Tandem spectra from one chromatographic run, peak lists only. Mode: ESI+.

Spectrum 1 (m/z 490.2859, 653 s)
472.2963/100.00
194.9901/51.28
473.2400/49.38
481.4274/37.38
427.3833/37.09
445.1909/31.23
430.1307/16.99
447.1402/15.69
180.1591/14.34
405.0538/12.77
454.2206/11.58
435.1277/11.27
350.2996/11.12
375.0293/10.76
385.2638/10.37
434.0424/10.05
458.0910/10.02
476.4996/9.00
432.2497/8.97
244.1398/8.69
319.1493/8.59
444.3931/8.49

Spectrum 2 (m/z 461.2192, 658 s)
405.1195/100.00
353.1257/83.64
443.3091/13.89
444.3434/7.37
297.1015/4.96

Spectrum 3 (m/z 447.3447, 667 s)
429.2151/100.00
289.0734/98.51
430.2503/94.27
403.3218/64.50
307.1646/52.81
273.2137/33.43
431.1191/31.81
365.3816/27.09
384.4395/26.89
402.2488/23.99
99.0962/22.95
362.1996/20.04
401.1526/19.46
155.0674/19.18
411.2381/17.90
391.2391/17.03
288.1588/15.39
419.1720/13.04
321.1891/12.27
271.1719/11.93
412.2100/11.79
389.3627/11.41

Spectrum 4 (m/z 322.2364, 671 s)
305.3243/100.00
304.1226/90.91
290.2359/35.06
277.1068/33.24
258.1003/29.14
262.0922/18.12
222.2773/16.54
242.9374/13.36
169.1348/13.32
246.0710/13.09
159.1034/12.66
277.8416/11.53
140.0161/10.93
215.1418/10.64
166.1776/10.32
248.0620/8.78
264.2745/8.49
234.1998/8.03
244.1922/7.65
129.0550/7.42
212.9524/7.11
160.9448/6.56

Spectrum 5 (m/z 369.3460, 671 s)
327.0771/100.00
369.3486/21.25
227.0459/19.82
328.0807/9.11
313.1194/5.34

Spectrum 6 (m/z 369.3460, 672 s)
326.9992/100.00
351.2098/95.07
313.1196/76.37
227.0340/48.78
324.1807/37.28
282.9754/28.64
352.1989/19.30
311.3469/18.93
328.1931/17.31
226.0986/16.22
323.2190/16.22
278.2810/16.03
309.2312/15.53
334.3678/11.84
243.2226/11.72
339.1876/10.52
325.1802/10.39
296.2655/9.11
333.3415/8.23
285.2478/8.20
287.1496/8.07
306.2212/7.93

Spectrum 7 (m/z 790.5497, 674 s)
773.6248/100.00
605.5385/37.08
772.7615/12.50
407.3717/7.06
233.0697/6.49
465.2746/5.69
349.2148/5.65
175.1640/4.74
291.1265/4.13
523.4272/4.02

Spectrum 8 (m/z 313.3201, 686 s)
142.0995/100.00
172.1133/88.06
295.2083/8.72
201.1441/5.07
296.2558/4.59

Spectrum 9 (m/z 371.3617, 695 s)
315.1347/100.00
175.0151/44.85
231.0774/19.24
259.0724/18.80
195.0355/9.96
116.9677/5.13
111.0439/4.68

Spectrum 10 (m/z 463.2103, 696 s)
128.9531/100.00
164.9194/44.22
455.1250/23.94
168.9225/20.94
143.0813/18.86
206.9044/18.29
302.9046/18.18
347.2560/18.09
161.2060/18.00
313.7112/17.18
163.0975/16.93
368.8201/16.63

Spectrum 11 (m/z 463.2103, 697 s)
445.0716/100.00
446.1190/77.59
418.2126/19.80
407.0835/17.63
343.2357/17.43
365.1092/15.17
381.1536/9.78
454.8547/9.59
431.5060/8.51
399.3747/8.04
405.2847/6.97
290.2039/6.43
358.3325/6.29
369.8523/5.95
400.2290/5.86
426.2500/5.28
249.1297/5.15
233.0608/5.09
309.3326/4.89
301.3102/4.68
403.3216/4.35
374.2014/4.22

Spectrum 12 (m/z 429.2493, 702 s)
98.9840/100.00
208.9525/55.42
359.0279/14.78
341.0170/9.71
318.9211/8.65
149.0447/5.58

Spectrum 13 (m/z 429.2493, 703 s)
318.9015/100.00
340.9985/13.87
208.9180/10.91
411.2932/4.26

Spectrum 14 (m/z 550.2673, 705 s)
494.2170/100.00
449.1698/23.51
532.4578/14.26
533.3406/10.50
542.1412/6.08
505.3762/5.42

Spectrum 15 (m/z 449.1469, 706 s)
393.0754/100.00
432.3870/65.04
431.2680/48.68
440.9217/17.65
403.3456/14.42
349.1814/7.84
364.1084/7.56
109.0564/7.54
414.3973/7.04
377.3051/6.81
404.4414/6.70
367.1716/6.34
319.2379/6.24
391.2396/6.08
322.9550/5.60
296.3548/5.23
395.4198/5.06
433.2705/5.00
365.2344/4.93
294.3285/4.90
168.0173/4.25
345.0261/4.10

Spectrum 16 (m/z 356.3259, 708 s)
338.2351/100.00
311.2873/84.81
318.3591/52.83
339.2038/32.08
324.2288/17.76
320.2195/17.11
256.1539/14.48
268.1112/11.94
293.0686/11.48
283.2102/11.35
297.1831/10.30
321.3058/7.23
271.1204/6.81
305.3292/6.54
227.2359/6.20
307.3541/6.14
302.3242/5.80
340.2985/4.89
180.9575/4.83
292.0541/4.60
276.2982/4.51
264.2110/4.42

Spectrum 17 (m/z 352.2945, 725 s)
334.3711/100.00
335.3095/56.84
294.1963/42.48
307.2686/29.10
207.1818/23.93
333.6794/22.42
296.3346/22.40
278.3106/22.33
316.2343/16.43
280.2229/16.31
275.1848/14.92
320.2659/14.39
289.1421/10.01
292.0678/7.96
271.0921/7.69
89.1058/7.04
282.7043/7.02
128.8919/6.91
113.0590/6.32
265.2000/6.07
270.2863/5.49
260.2259/5.38

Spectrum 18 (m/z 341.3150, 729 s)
296.2482/100.00
323.2091/43.85
324.2696/28.56
269.1286/24.26
285.2812/16.87
306.1790/13.42
249.2548/9.44
325.1367/8.65
263.0973/6.67
278.2484/6.52
220.1734/6.46
222.1483/6.40
270.9913/6.26
121.0777/5.40
209.1096/4.90
143.1522/4.64
111.0712/4.43
123.1619/4.19
265.2003/4.01

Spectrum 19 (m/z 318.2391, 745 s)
318.2395/100.00
300.2300/0.99

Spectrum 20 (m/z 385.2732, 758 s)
313.2174/100.00
367.3188/71.48
340.1772/36.04
241.1971/11.39
295.1576/8.53
368.3844/8.30
293.1888/6.53
339.2966/5.50

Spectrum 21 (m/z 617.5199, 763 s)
320.2427/100.00
581.4865/69.48
599.5010/33.91
302.2312/21.52
133.0858/13.16
338.2555/10.41
128.9530/9.89
617.5131/9.04
523.0355/6.77
280.2469/6.44
554.5906/6.24
245.2187/6.05
439.4281/5.94
176.2165/5.83
487.2123/5.75
104.9932/5.65
251.0709/5.41
407.1100/5.18
138.1040/5.12
100.9995/5.07

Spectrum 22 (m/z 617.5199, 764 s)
599.4991/100.00
581.4619/56.84
600.4312/30.49
320.2177/7.89
557.2982/4.40
559.7288/4.06

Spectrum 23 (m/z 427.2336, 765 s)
269.1460/100.00
342.2049/26.44
287.2663/24.15
128.9477/16.53
409.2408/5.63

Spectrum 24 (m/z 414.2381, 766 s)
396.2147/100.00
369.2565/57.28
336.3130/53.86
354.2405/39.82
352.1920/29.05
313.1602/23.73
351.3386/16.31
397.2479/11.21
405.8881/7.89
256.2053/7.62
129.1231/6.88
322.2722/6.75
395.2436/6.12
314.1645/4.79
287.2672/4.73
253.1634/4.49
315.1550/4.30

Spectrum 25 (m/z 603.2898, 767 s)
361.2479/100.00
269.1784/74.56
585.2512/60.55
287.1946/54.74
317.0111/23.80
441.2207/13.60
335.1560/9.88
449.3045/8.23
265.2928/7.05
299.1450/5.47
343.3113/4.74
559.1755/4.15

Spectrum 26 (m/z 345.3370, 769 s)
282.2171/100.00
313.2540/99.02
327.2435/67.97
246.2188/51.71
343.1582/23.23
298.2220/16.24
328.2499/15.80
187.0945/15.66
299.9534/13.48
329.0792/11.72
232.1794/11.66
326.1832/8.68
241.0195/8.60
135.1226/8.59
314.1700/8.56
318.2272/8.31
299.2789/7.82
234.0976/6.56
173.0223/6.08
233.1776/6.06
281.2541/5.80
204.1033/5.69

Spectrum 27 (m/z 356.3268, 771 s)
311.2296/100.00
339.2671/39.55
318.2923/27.39
292.1902/22.03
299.2062/18.74
284.2169/17.87
281.0655/17.57
300.2708/10.24
320.2338/10.13
256.1116/9.79
283.1819/8.87
265.0566/8.52
297.0690/8.33
319.0390/7.90
324.2559/7.57
229.2646/6.84
255.0642/6.54
296.2285/6.16
293.3340/6.09
172.1617/5.85
269.0972/4.86
180.1361/4.81

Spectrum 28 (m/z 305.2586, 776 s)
288.1640/100.00
287.3142/54.83
245.0829/15.31
206.0546/14.70
222.1463/13.80
270.2376/11.16
221.2226/10.48
259.3214/8.79
189.2100/8.09
205.0541/6.13
177.2123/5.95
260.3134/4.35

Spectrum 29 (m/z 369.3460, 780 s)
327.0771/100.00
369.3498/19.29
128.9531/6.20

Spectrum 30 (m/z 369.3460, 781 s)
296.2041/100.00
324.1630/62.79
327.0703/50.54
351.2714/32.01
313.1661/19.97
323.2034/8.14
352.3137/7.60
309.2532/7.35
175.1716/5.44
328.2037/4.65
293.3130/4.11

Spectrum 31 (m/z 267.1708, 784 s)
211.0122/100.00
249.1474/16.16
155.0704/15.59
183.1223/5.94
267.1743/5.76
99.0338/4.02

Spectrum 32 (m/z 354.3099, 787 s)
318.3508/100.00
175.1515/63.77
337.3123/40.84
336.2114/34.86
296.2752/14.66
267.1544/8.04
237.2808/7.68
280.2293/7.51
291.7284/6.86
241.0956/6.27
169.9668/4.43

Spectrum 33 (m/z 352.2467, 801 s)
128.9535/100.00
336.1522/61.35
206.0718/52.08
335.2583/41.46
131.0838/38.15
123.1161/35.36
335.2855/34.45
299.7613/28.24
118.0756/27.74
202.2000/21.62
233.1654/21.44
238.8066/20.58

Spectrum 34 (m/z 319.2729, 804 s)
319.2733/100.00
263.0461/10.28
302.1663/2.45
236.1195/1.52
206.0729/0.79

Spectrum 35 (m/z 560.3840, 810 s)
515.3288/100.00
542.4268/34.18
403.1981/22.95
497.2186/20.43
543.3715/18.36
435.3770/11.71
499.1078/10.07
525.5142/8.09
321.1865/8.01
502.2829/7.92
516.4730/6.98
486.0783/6.44
487.4680/5.51
524.4175/5.49
501.2982/5.42
320.2946/5.25
517.3797/5.08
479.2332/5.02
528.9074/4.93
498.1643/4.86
500.1805/4.84
475.8933/4.82

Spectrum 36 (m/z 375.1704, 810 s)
263.0461/100.00
319.1086/88.18
375.1711/19.93

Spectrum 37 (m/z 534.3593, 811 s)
377.1772/100.00
433.2401/95.46
376.1743/77.39
432.2370/47.09
489.3027/44.24
375.1702/18.32
534.3632/9.24
431.2320/6.23
488.3018/5.12
474.8697/4.72
320.1117/4.47

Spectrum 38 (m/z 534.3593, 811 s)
489.3059/100.00
433.2140/16.55
488.3152/14.64
432.2346/6.99

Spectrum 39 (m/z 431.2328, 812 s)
375.1709/100.00
98.9840/80.66
319.1085/59.81
208.9523/16.11
263.0457/9.97
210.9491/7.50

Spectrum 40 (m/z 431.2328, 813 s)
375.1445/100.00
320.8893/31.54
318.8833/13.75

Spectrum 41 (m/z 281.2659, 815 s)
264.2102/100.00
246.1826/53.66
247.2198/17.74
207.0446/13.83
263.2072/12.81
154.0125/8.31
206.1778/5.91
265.1994/5.56
135.1588/5.51
156.0775/5.43
196.1905/4.94
136.1194/4.34
211.0800/4.11

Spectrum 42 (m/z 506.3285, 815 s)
433.2404/100.00
489.3022/70.65
377.1773/67.43
376.1747/41.02
432.2368/26.93
128.9532/15.20
488.2511/12.16
184.0725/7.21
319.0994/5.94
188.0538/5.22
213.1468/4.93
392.4338/4.86
283.7479/4.67
241.0531/4.53
144.8687/4.51
274.7423/4.32
94.0609/4.32
109.0608/4.28
413.0852/4.21
300.8878/4.09
162.9483/4.07
185.9898/4.05

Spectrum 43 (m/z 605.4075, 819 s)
547.4188/100.00
605.4099/86.52
265.2329/21.84
546.3579/15.42
587.3051/8.43
247.1821/6.13
267.1488/5.43
549.2056/4.23

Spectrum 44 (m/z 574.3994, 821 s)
529.3943/100.00
487.2873/70.61
516.2979/60.11
556.5031/42.48
389.3227/34.45
431.1809/33.35
555.7599/18.46
557.5289/15.86
489.0027/12.07
403.3673/11.40
388.4031/11.32
209.0553/10.70
481.3533/9.30
400.2008/8.94
539.4036/8.63
511.3971/8.56
210.9510/8.42
430.3611/8.18
465.3842/7.92
383.2412/7.75
447.3886/7.73
462.2724/7.06

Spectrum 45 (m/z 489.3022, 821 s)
377.1769/100.00
376.1741/58.20
433.2401/17.21
320.1119/15.44
321.1145/13.60
375.1702/9.82
319.1073/5.29

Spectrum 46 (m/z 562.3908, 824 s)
477.2011/100.00
544.3348/70.85
487.4998/53.77
504.1302/50.43
506.2774/47.95
517.4227/47.12
516.6762/38.40
532.3707/31.46
275.1156/24.14
219.2663/23.56
499.2937/23.07
404.3792/19.70
418.8906/18.74
200.1976/18.11
545.2793/17.51
502.2273/16.27
432.3822/15.99
421.3105/15.09
312.1556/14.96
450.2151/14.65
367.3947/14.23
349.7886/14.21

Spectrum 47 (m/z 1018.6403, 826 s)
532.3307/100.00
531.4121/67.14
1000.6564/21.95
933.7539/19.67
1001.4491/16.33
511.3306/13.05
932.8677/12.57
973.0626/10.28
871.3444/10.02
918.4093/9.50
934.4124/9.25
533.0169/8.53
960.6914/7.92
721.3525/7.53
754.6677/7.48
703.2234/6.66
734.1327/5.74
931.7402/5.60
911.9843/5.24
906.5582/4.89
562.2946/4.86
516.3474/4.68

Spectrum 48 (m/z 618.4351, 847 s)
573.4288/100.00
559.3665/32.13
438.2828/9.42
600.5223/9.15
447.3587/6.26
609.6534/6.18
574.1852/4.45

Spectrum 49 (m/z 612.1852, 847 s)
357.0671/100.00
355.0690/62.06
279.1143/43.97
221.0829/41.28
356.0707/38.60
149.0446/30.22
281.0490/20.06
223.0508/19.80
539.0938/19.37
509.2056/19.31
255.2306/19.30
299.0599/18.60
285.0088/18.54
287.0077/16.91
223.0805/16.59
239.0972/13.23
283.0498/12.05
271.2021/12.02
301.0603/11.24
402.9846/10.16
375.1524/9.95
346.9722/9.53

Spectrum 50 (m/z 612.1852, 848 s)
357.1404/100.00
594.9839/95.17
509.3399/51.61
355.1536/32.52
356.0911/30.20
595.6738/13.46
348.4002/10.89
371.9683/8.11
543.4810/7.96
373.3393/7.04
579.1939/6.92
423.4439/6.25
469.5060/5.83
553.4465/5.72
222.0941/5.59
569.3521/5.57
221.0710/5.32
472.3832/5.28
491.1326/5.26
358.1469/5.04
375.4518/4.85
596.4905/4.69

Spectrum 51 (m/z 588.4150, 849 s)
570.3942/100.00
571.3873/64.26
543.4132/43.26
579.6085/22.84
531.3837/18.79
525.2369/15.64
529.3307/14.73
558.6055/14.14
516.6208/13.66
532.4358/11.87
530.2875/11.05
395.4448/10.97
503.2200/10.82
528.2787/10.53
488.2476/9.59
478.3765/9.30
203.9859/8.98
475.5172/8.95
527.3306/8.73
322.1034/7.95
294.2296/7.73
416.3578/7.43

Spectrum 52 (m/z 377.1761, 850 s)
321.1146/100.00
377.1772/90.82
320.1119/32.18
265.0515/23.62
264.0494/18.82
263.0460/4.50

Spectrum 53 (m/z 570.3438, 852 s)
184.0730/100.00
185.0767/33.50
186.0774/19.65
104.1069/5.07

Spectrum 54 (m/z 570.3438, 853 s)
552.4390/100.00
184.0331/50.88
185.0010/21.67
185.9782/12.54
385.2525/7.31
551.5305/6.27

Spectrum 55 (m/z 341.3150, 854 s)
178.2993/100.00
224.3239/71.11
111.0171/43.70
95.0311/24.03

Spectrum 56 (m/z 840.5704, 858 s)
655.6072/100.00
633.6799/11.29
207.9362/11.02
742.6016/10.82
753.6019/9.39
823.2789/6.30
780.4325/4.48

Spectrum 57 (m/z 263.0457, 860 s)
245.1737/100.00
151.0702/28.50
149.0842/25.04
175.0630/23.70
182.1834/21.52
226.2745/10.53
235.9294/10.24
189.1609/9.53
221.1607/9.30
137.0682/8.08
178.9548/6.30
227.2296/5.84
163.1239/5.13
181.0509/4.50

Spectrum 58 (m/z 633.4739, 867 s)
588.3643/100.00
615.2283/38.01
574.2831/25.58
559.2733/15.09
572.9633/10.46
479.3925/9.92
497.3569/7.73
265.3096/7.46
535.1696/6.57
421.4076/6.14
293.2584/6.05
531.2294/5.72
201.2319/5.59
492.5532/5.55
449.7651/5.48
603.2881/5.06
533.3838/4.95
323.3846/4.56
536.8342/4.40
551.3074/4.28
570.1632/4.23

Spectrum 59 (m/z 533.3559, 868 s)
376.1740/100.00
432.2368/90.97
375.1707/51.27
488.2991/37.40
431.2331/25.29
533.3571/6.03
320.1123/4.02

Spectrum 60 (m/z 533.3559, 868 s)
488.2993/100.00
432.2431/20.56
487.3425/11.61
431.2438/4.06

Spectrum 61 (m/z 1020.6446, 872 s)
1020.6484/100.00
533.2972/59.62
566.2661/58.62
532.2464/49.15
1002.6143/44.40
962.8044/26.63
936.8774/26.04
531.3090/21.96
878.9375/21.69
963.5295/20.78
933.6289/19.87
1012.2512/18.69
465.1004/17.15
510.4908/16.50
590.5155/14.77
631.5206/13.47
863.1709/13.27
534.3320/12.64
880.6240/12.58
940.7461/12.30
507.2744/11.39
568.3291/10.96

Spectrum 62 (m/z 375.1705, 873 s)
319.1087/100.00
375.1711/54.69
263.0461/49.49

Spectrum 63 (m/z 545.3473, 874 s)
184.0728/100.00
185.0765/35.86
186.0772/24.82

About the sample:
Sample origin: Mus musculus
Mass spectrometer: LTQ Orbitrap Velos
Extract: MPLEx chloroform/methanol, lipid phase
Treatment: mock (PBS)
Material: brain cortex
Time: 1 days
Strain: C57BL/6J
Method: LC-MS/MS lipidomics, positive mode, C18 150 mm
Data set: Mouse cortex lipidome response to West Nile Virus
